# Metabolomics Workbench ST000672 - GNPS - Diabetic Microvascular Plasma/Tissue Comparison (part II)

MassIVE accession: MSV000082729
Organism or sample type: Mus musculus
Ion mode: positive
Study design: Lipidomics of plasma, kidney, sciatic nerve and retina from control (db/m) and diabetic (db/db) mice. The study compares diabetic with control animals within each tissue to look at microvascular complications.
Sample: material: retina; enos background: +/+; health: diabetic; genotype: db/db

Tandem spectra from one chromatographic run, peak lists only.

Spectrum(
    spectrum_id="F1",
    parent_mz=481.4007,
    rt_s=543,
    msms={88.1141: 56, 89.0806: 3, 89.1161: 33, 132.1363: 10, 281.0492: 11, 345.9412: 6, 373.9681: 19, 481.4015: 100}
)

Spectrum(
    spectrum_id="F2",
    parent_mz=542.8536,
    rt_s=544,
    msms={86.0977: 3, 162.9481: 1, 163.0120: 2, 166.0646: 1, 225.0078: 4, 235.0225: 1, 367.1955: 100, 491.2667: 2, 507.3235: 5, 525.8972: 2, 535.3857: 34, 535.4349: 2, 542.8573: 62}
)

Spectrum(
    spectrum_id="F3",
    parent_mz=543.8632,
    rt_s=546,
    msms={163.0178: 2, 184.0780: 1, 227.0916: 2, 367.1949: 100, 368.1959: 5, 508.3319: 1, 535.3763: 3, 536.3948: 2, 536.4190: 1, 537.3946: 24, 543.8658: 38}
)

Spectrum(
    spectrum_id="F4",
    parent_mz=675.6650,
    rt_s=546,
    msms={360.3527: 20, 640.6293: 100, 658.6396: 2, 675.6669: 10}
)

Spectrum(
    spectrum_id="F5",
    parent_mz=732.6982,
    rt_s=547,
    msms={88.1125: 14, 133.0820: 1, 184.0730: 25, 184.0995: 1, 547.3352: 1, 715.5817: 3, 732.7018: 100}
)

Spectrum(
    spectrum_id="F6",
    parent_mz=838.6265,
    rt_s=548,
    msms={184.0732: 4, 184.0883: 1, 419.2455: 2, 521.2654: 1, 633.5881: 1, 651.5371: 1, 652.5253: 1, 652.5724: 1, 653.5449: 14, 655.5570: 1, 655.6082: 1, 680.6138: 2, 697.4602: 1, 697.5091: 3, 697.5406: 1, 723.5477: 1, 756.5490: 3, 761.5092: 11, 773.5433: 9, 773.5928: 1, 778.5905: 15, 779.5375: 1, 779.5693: 1, 779.5903: 1, 779.6176: 1, 791.5546: 6, 821.6208: 1, 838.6205: 100}
)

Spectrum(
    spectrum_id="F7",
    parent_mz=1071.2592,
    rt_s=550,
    msms={413.2655: 19, 680.6221: 20, 865.7122: 5, 887.6892: 100, 888.6956: 23, 1011.6801: 95, 1012.6882: 33, 1067.3298: 4, 1071.2576: 26}
)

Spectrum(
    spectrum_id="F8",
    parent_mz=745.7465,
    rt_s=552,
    msms={88.0761: 3, 88.1134: 65, 184.0718: 2, 630.5520: 1, 743.3757: 1, 745.7372: 100}
)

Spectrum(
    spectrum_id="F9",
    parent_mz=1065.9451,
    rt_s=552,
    msms={113.1332: 1, 149.0237: 11, 167.0336: 3, 261.1486: 3, 279.1592: 6, 360.3525: 4, 391.2846: 100, 408.3120: 4, 640.6285: 77, 658.6375: 5, 675.6650: 30, 1048.7755: 3, 1065.9440: 31}
)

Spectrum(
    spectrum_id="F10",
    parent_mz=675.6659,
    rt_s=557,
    msms={360.3528: 15, 640.6288: 100, 658.6398: 2, 675.6671: 10}
)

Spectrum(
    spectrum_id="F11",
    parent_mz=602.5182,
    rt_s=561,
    msms={88.1130: 27, 133.0878: 1, 212.1174: 4, 367.1917: 1, 385.3251: 1, 416.2574: 1, 417.2613: 1, 507.1507: 1, 525.2148: 2, 525.9077: 1, 537.2564: 1, 585.4402: 1, 602.5178: 100}
)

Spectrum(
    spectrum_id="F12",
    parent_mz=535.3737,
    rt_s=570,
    msms={59.0640: 2, 88.1094: 4, 89.1165: 2, 135.1151: 3, 163.1454: 5, 173.1258: 3, 197.0751: 8, 197.0813: 10, 214.1330: 6, 307.1063: 2, 363.1635: 6, 363.1944: 6, 398.0358: 10, 412.1064: 6, 419.2283: 6, 445.1148: 4, 475.2119: 22, 475.2993: 32, 518.2487: 7, 518.3948: 11, 535.3761: 100}
)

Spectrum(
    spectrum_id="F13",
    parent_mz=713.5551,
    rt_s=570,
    msms={123.1167: 4, 197.0784: 13, 411.3549: 5, 412.3469: 12, 412.3604: 8, 439.3818: 18, 440.3787: 30, 467.4066: 17, 467.4320: 2, 467.4608: 3, 468.4152: 22, 495.4423: 19, 496.4395: 43, 496.4702: 6, 518.4892: 6, 524.4786: 3, 552.5062: 10, 580.5387: 16, 612.6108: 2, 640.5967: 12, 713.5527: 100}
)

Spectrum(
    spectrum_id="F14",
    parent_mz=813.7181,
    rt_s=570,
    msms={109.1018: 3, 121.1009: 3, 123.1170: 3, 135.1170: 4, 149.1324: 6, 163.1478: 4, 175.1473: 3, 177.1640: 4, 181.0861: 3, 184.0723: 7, 189.1633: 3, 197.0807: 93, 198.0843: 19, 203.1809: 4, 217.1953: 3, 219.1016: 3, 231.1033: 3, 237.1135: 9, 251.1274: 3, 263.1298: 5, 600.5602: 4, 628.5381: 6, 646.4858: 4, 672.5017: 3, 714.5513: 3, 764.6031: 4, 778.6199: 13, 796.6323: 100}
)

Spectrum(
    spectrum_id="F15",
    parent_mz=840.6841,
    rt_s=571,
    msms={184.0715: 1, 197.0817: 1, 450.3708: 1, 494.4249: 1, 567.4948: 1, 569.4418: 1, 573.4880: 1, 623.5099: 1, 655.5687: 12, 677.6425: 1, 699.5261: 2, 725.5320: 2, 753.5519: 1, 755.5287: 1, 762.4948: 1, 763.4625: 1, 763.5043: 8, 763.5428: 1, 775.5421: 7, 782.5660: 4, 793.5536: 6, 805.6099: 1, 805.7253: 1, 823.5216: 1, 823.6025: 2, 823.6829: 1, 837.9990: 1, 840.6730: 100}
)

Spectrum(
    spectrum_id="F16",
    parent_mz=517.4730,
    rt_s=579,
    msms={81.0695: 1, 88.1160: 1, 123.1170: 5, 127.1283: 1, 143.0172: 1, 323.2176: 1, 331.2152: 1, 434.2528: 1, 444.3858: 2, 457.2755: 1, 480.9258: 4, 499.4264: 1, 517.4727: 100}
)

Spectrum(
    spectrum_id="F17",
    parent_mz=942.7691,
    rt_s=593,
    msms={184.0667: 16, 313.2638: 11, 313.2814: 11, 595.4722: 15, 597.4807: 96, 597.5144: 8, 599.4920: 7, 621.2957: 7, 623.5060: 97, 669.4872: 44, 671.5016: 10, 784.5804: 8, 798.5150: 42, 833.5328: 9, 847.5703: 12, 855.5791: 9, 856.5784: 17, 857.5580: 39, 857.6020: 100, 879.4926: 27, 882.5157: 30, 882.5995: 28, 896.8095: 6, 898.5898: 12, 925.0987: 12, 925.6199: 18, 925.7205: 13, 939.7217: 12}
)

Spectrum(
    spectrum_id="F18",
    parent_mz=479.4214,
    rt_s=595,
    msms={88.1134: 100, 89.1166: 23}
)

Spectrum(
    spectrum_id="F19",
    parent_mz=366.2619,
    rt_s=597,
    msms={88.1131: 52, 102.1293: 2, 201.0474: 10, 223.0910: 1, 223.1074: 3, 262.1732: 1, 279.0931: 100, 279.1761: 2, 282.1782: 1, 283.1685: 2, 324.2067: 1, 349.2922: 3, 366.2627: 15}
)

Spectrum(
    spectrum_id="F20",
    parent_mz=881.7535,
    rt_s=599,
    msms={109.1008: 4, 121.1007: 3, 123.1164: 4, 135.1166: 4, 147.1179: 3, 149.1327: 6, 161.1321: 3, 163.1476: 5, 175.1467: 3, 177.1637: 4, 181.0863: 3, 191.1782: 3, 197.0804: 93, 198.0839: 19, 203.1800: 4, 217.1927: 3, 231.1009: 3, 237.1128: 8, 251.1281: 3, 263.1284: 4, 668.6212: 6, 672.5029: 3, 696.5035: 3, 714.5571: 4, 782.6161: 5, 832.6846: 4, 846.6878: 10, 864.6923: 100}
)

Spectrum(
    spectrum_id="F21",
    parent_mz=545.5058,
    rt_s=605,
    msms={81.0692: 1, 123.1181: 2, 132.1370: 1, 154.1158: 2, 155.1317: 1, 359.1701: 2, 365.1372: 1, 414.2644: 1, 426.1481: 1, 472.4114: 2, 485.3041: 2, 498.2990: 1, 508.9424: 2, 508.9619: 2, 509.3091: 1, 510.3605: 1, 510.4604: 2, 527.5831: 1, 528.3938: 2, 543.7669: 2, 545.5049: 100}
)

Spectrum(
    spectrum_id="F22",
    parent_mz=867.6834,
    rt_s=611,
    msms={184.0686: 1, 599.4960: 1, 723.4930: 1, 726.5429: 1, 763.4440: 1, 782.5634: 8, 785.5825: 1, 786.3411: 1, 808.6134: 1, 820.7538: 1, 850.8005: 1, 864.9557: 1, 867.6837: 100}
)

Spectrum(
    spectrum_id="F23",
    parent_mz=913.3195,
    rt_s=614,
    msms={59.0636: 1, 607.8520: 5, 608.8589: 25, 609.8672: 15, 610.8697: 11, 611.8770: 8, 612.8845: 12, 613.8656: 1, 613.8948: 5, 623.5034: 1, 828.5492: 2, 828.7052: 1, 903.7391: 4, 913.3151: 100}
)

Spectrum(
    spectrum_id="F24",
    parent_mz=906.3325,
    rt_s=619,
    msms={429.0803: 52, 602.8218: 77, 603.8245: 80, 605.8364: 82, 606.8427: 92, 608.8726: 55, 612.8843: 76, 613.8949: 100, 617.8425: 51, 617.8804: 95, 623.4907: 92, 625.5366: 68, 752.7415: 59, 842.8107: 46, 855.7996: 55, 903.8580: 53}
)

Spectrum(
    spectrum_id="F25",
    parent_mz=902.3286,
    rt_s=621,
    msms={263.2231: 2, 265.2581: 2, 266.2585: 2, 340.2903: 2, 577.5189: 1, 579.5179: 2, 580.5443: 3, 596.8521: 3, 597.8649: 18, 598.8834: 2, 600.4880: 2, 601.5167: 31, 602.5203: 100, 603.5271: 47, 604.5366: 36, 605.5414: 12, 613.8689: 3, 613.8935: 6, 614.8905: 10, 614.9192: 2, 628.5418: 1, 629.5560: 3, 884.7808: 12, 885.3478: 5, 885.3676: 4, 885.7823: 8, 898.9269: 1, 900.5060: 2}
)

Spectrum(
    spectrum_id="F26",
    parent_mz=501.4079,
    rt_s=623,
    msms={88.1145: 29, 89.1198: 5, 102.1291: 20, 399.2221: 11, 501.4069: 100}
)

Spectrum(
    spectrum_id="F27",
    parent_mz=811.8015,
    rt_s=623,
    msms={184.0728: 1, 510.4635: 1, 523.4738: 1, 524.4731: 2, 537.4882: 8, 538.4901: 15, 551.5062: 4, 552.5087: 7, 565.5295: 1, 566.5224: 2, 672.6717: 1, 738.7087: 3, 752.5256: 1, 809.2075: 1, 811.7957: 100}
)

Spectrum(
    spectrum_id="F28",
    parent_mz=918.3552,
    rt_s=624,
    msms={611.8812: 2, 611.9301: 4, 612.8839: 37, 613.8898: 100, 614.8978: 36, 615.5208: 6, 615.7053: 1, 615.8939: 8, 915.4210: 5, 918.3489: 100}
)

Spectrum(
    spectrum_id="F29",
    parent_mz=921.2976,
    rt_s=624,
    msms={611.8812: 1, 612.8877: 1, 613.8909: 4, 614.8969: 12, 615.9006: 18, 616.9022: 17, 617.9081: 1, 633.8618: 1, 918.3648: 1, 921.3069: 100}
)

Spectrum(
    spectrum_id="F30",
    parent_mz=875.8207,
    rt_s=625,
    msms={263.2385: 3, 313.2740: 2, 551.5037: 5, 552.5071: 9, 573.4846: 3, 574.4892: 7, 575.5021: 45, 576.5073: 80, 577.5189: 36, 578.5223: 70, 580.5379: 3, 601.5194: 45, 602.5228: 100, 603.5358: 5, 604.5389: 11, 788.6209: 4, 840.7564: 5, 858.7651: 24, 872.9955: 4}
)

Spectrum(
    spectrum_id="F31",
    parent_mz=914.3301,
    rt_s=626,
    msms={608.8605: 5, 609.8665: 41, 610.8728: 44, 611.8788: 36, 612.8856: 22, 613.8915: 9, 614.8935: 1, 911.4058: 1, 914.3256: 100}
)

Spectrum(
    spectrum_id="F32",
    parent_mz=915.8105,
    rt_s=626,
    msms={609.8688: 4, 610.8727: 51, 611.8795: 100, 612.8863: 78, 613.8909: 31, 614.8948: 4, 915.8069: 10}
)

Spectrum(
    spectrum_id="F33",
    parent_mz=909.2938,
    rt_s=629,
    msms={102.1265: 1, 223.1469: 1, 563.5272: 1, 579.5068: 1, 579.5347: 6, 604.8404: 15, 605.8375: 8, 606.8510: 14, 607.8442: 17, 608.8366: 4, 608.8645: 6, 609.8658: 5, 609.8895: 3, 610.8755: 6, 611.8859: 4, 612.8661: 1, 612.8782: 1, 613.9030: 1, 625.5089: 1, 724.5370: 2, 784.2973: 3, 814.3857: 1, 835.8077: 1, 905.7538: 3, 905.7836: 2, 905.9026: 1, 909.2919: 100}
)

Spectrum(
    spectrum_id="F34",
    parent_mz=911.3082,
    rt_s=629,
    msms={581.5455: 1, 606.8489: 13, 607.8540: 20, 608.8615: 16, 609.8622: 12, 610.8604: 4, 610.8810: 6, 611.8776: 9, 612.8803: 4, 612.9120: 2, 613.8928: 2, 726.5497: 1, 726.5620: 1, 797.7801: 1, 829.6984: 1, 829.7148: 2, 829.7430: 1, 908.4064: 2, 911.3113: 100}
)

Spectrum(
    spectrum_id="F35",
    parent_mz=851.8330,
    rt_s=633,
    msms={239.2379: 1, 549.4868: 4, 550.4906: 7, 551.5040: 30, 552.5071: 50, 577.5190: 55, 578.5225: 100, 579.5303: 3, 580.5374: 6, 606.5527: 2, 834.7640: 2, 849.0706: 1}
)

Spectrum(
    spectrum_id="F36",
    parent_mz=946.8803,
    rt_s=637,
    msms={59.0636: 1, 88.1129: 8, 184.0727: 3, 609.8610: 1, 610.8694: 4, 611.8794: 5, 612.8820: 3, 612.8986: 1, 613.8834: 1, 641.9208: 2, 642.9237: 9, 643.9088: 1, 643.9381: 5, 644.9420: 4, 645.9543: 1, 796.7617: 1, 823.7862: 1, 823.8110: 1, 825.8092: 1, 825.8401: 1, 861.7496: 1, 911.8595: 1, 929.9493: 1, 946.8725: 100}
)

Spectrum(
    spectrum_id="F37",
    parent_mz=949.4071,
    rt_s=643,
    msms={88.1138: 3, 100.1151: 3, 184.0698: 2, 612.8826: 13, 612.9111: 1, 613.8877: 9, 627.5477: 1, 643.9191: 2, 644.9438: 36, 645.9460: 15, 645.9692: 5, 645.9874: 2, 797.7874: 1, 825.8317: 7, 826.8235: 5, 867.5296: 1, 914.5160: 1, 928.8425: 1, 949.4028: 100}
)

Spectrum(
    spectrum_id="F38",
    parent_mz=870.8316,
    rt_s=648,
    msms={253.2517: 1, 254.2576: 1, 551.5021: 1, 579.5345: 7, 580.5390: 11, 580.7030: 1, 581.5404: 30, 582.5450: 40, 583.5485: 26, 785.5906: 1, 866.8340: 1, 868.0142: 1, 870.8315: 100}
)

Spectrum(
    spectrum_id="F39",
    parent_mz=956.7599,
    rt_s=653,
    msms={579.5339: 1, 601.5140: 3, 655.5613: 3, 657.5757: 1, 659.5997: 1, 855.7958: 1, 868.9932: 1, 871.7732: 100, 874.7795: 4, 912.7724: 2, 939.8279: 1, 956.7515: 87}
)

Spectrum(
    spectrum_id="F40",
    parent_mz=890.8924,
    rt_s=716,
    msms={321.3147: 1, 341.3399: 1, 533.5280: 7, 535.5446: 12, 547.5438: 3, 561.5599: 10, 563.5767: 3, 575.5709: 1, 589.5940: 1, 591.6077: 11, 603.6124: 1, 605.6260: 3, 617.6229: 39, 619.6385: 40, 645.6530: 1, 789.6175: 1, 832.5699: 1, 873.8670: 4, 890.8905: 100}
)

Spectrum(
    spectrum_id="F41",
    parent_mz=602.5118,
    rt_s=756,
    msms={88.1133: 35, 102.1281: 1, 133.0872: 1, 212.1180: 7, 384.3139: 1, 385.3215: 1, 415.2570: 1, 416.2596: 2, 417.2537: 1, 417.2768: 1, 441.3856: 1, 507.1588: 2, 525.2065: 1, 537.2487: 1, 555.2631: 1, 585.4250: 2, 602.5137: 100}
)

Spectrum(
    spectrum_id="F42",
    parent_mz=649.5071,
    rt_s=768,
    msms={88.1135: 15, 259.0986: 2, 259.1322: 1, 413.2688: 1, 551.5090: 2, 552.4789: 2, 562.4016: 100, 589.2596: 2}
)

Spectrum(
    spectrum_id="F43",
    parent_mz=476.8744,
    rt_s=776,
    msms={59.0657: 3, 86.0980: 4, 88.1107: 8, 88.1166: 4, 128.9563: 3, 372.9311: 13, 398.8441: 9, 398.9667: 36, 416.8545: 9, 416.9381: 34, 416.9880: 100, 432.9806: 9, 440.8754: 9, 440.8902: 28, 459.2834: 10}
)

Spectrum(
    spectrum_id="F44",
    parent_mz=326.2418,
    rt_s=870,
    msms={59.0516: 2, 84.0825: 2, 88.1133: 100, 89.1159: 4, 102.1300: 5, 107.9660: 4, 171.1131: 1, 175.1342: 1, 181.0154: 4, 197.0820: 2, 209.1621: 1, 225.0923: 2, 225.1585: 2, 239.1522: 11, 241.0042: 1, 243.1717: 1, 265.9579: 15, 265.9997: 3, 266.0289: 1, 266.1440: 1, 266.1924: 2, 284.1595: 1, 284.1674: 2, 291.1950: 2, 309.1664: 4, 309.2267: 24}
)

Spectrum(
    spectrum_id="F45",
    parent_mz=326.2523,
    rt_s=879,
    msms={59.0521: 3, 88.1130: 100, 89.1159: 6, 102.1275: 5, 181.0130: 7, 183.0148: 3, 183.1052: 4, 196.9300: 3, 197.0827: 2, 197.1152: 3, 200.1242: 3, 214.0862: 4, 225.0808: 3, 225.1199: 4, 239.1538: 8, 240.9976: 4, 242.1897: 5, 243.1934: 2, 263.1981: 7, 265.9579: 13, 265.9974: 2, 266.0658: 2, 266.1596: 3, 267.1420: 7, 267.1961: 3, 291.1994: 4, 309.2281: 22, 309.2590: 4}
)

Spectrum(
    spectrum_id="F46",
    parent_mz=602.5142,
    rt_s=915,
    msms={88.1131: 56, 102.1323: 2, 133.0879: 2, 212.1181: 13, 284.1130: 2, 285.1041: 2, 385.3199: 3, 413.2639: 4, 413.2843: 2, 416.2560: 2, 417.2721: 5, 439.3510: 3, 441.3822: 2, 482.2155: 2, 507.1511: 2, 525.2118: 6, 542.2371: 3, 542.2654: 1, 542.8212: 2, 542.9318: 1, 555.2736: 3, 567.3181: 1, 567.4438: 2, 585.4169: 2, 585.4750: 2, 600.4613: 3, 600.6412: 1, 602.5149: 100}
)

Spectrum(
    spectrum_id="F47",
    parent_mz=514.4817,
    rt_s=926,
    msms={88.1132: 90, 102.1302: 3, 116.1456: 2, 133.0865: 2, 289.9742: 2, 327.2011: 3, 328.2103: 1, 329.2041: 5, 413.2658: 78, 429.2477: 1, 497.3665: 2, 497.4106: 2, 514.4817: 100}
)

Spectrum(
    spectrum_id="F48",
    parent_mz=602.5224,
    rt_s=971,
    msms={88.1130: 36, 212.1187: 9, 414.2707: 1, 416.2556: 2, 417.2621: 2, 507.1398: 1, 507.1630: 1, 525.2144: 2, 525.8857: 1, 537.2477: 1, 542.2762: 2, 542.7972: 1, 542.9215: 1, 555.2749: 1, 602.5164: 100}
)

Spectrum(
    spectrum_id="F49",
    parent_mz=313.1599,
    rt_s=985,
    msms={65.0417: 3, 88.1134: 4, 91.0553: 78, 102.1291: 3, 105.0292: 5, 121.0288: 2, 149.0236: 100, 183.1020: 1, 184.1046: 2, 187.0292: 2, 205.0860: 27, 212.1379: 2, 221.1669: 1, 222.1191: 2, 226.1557: 1, 226.9884: 2, 239.0708: 4, 252.9856: 1, 253.0048: 1, 254.1531: 1, 269.0343: 8, 295.1957: 4, 295.2231: 1, 296.1949: 10, 296.2292: 2, 296.2454: 1}
)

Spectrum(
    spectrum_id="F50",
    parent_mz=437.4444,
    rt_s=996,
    msms={59.0629: 1, 88.1133: 100, 89.1149: 3, 102.1283: 5, 103.1329: 2, 149.0231: 15, 150.0267: 6, 256.9655: 9, 295.1985: 2, 316.9880: 2, 317.1573: 1, 336.2102: 2, 349.2191: 5, 350.2063: 4, 350.2267: 3, 350.3419: 17, 354.2080: 4, 367.1917: 2, 377.2001: 23, 377.2445: 8, 379.2333: 2, 391.2851: 1, 392.2873: 16, 396.2902: 4, 402.3367: 3, 419.3046: 2, 420.3205: 9, 437.4476: 84}
)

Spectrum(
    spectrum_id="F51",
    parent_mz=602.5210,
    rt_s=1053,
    msms={88.0781: 1, 88.1134: 30, 177.1097: 1, 212.1187: 8, 413.2645: 1, 416.2648: 1, 417.2630: 2, 441.3906: 1, 482.2197: 3, 507.1650: 2, 525.2062: 2, 525.2218: 1, 585.4400: 1, 602.5164: 100}
)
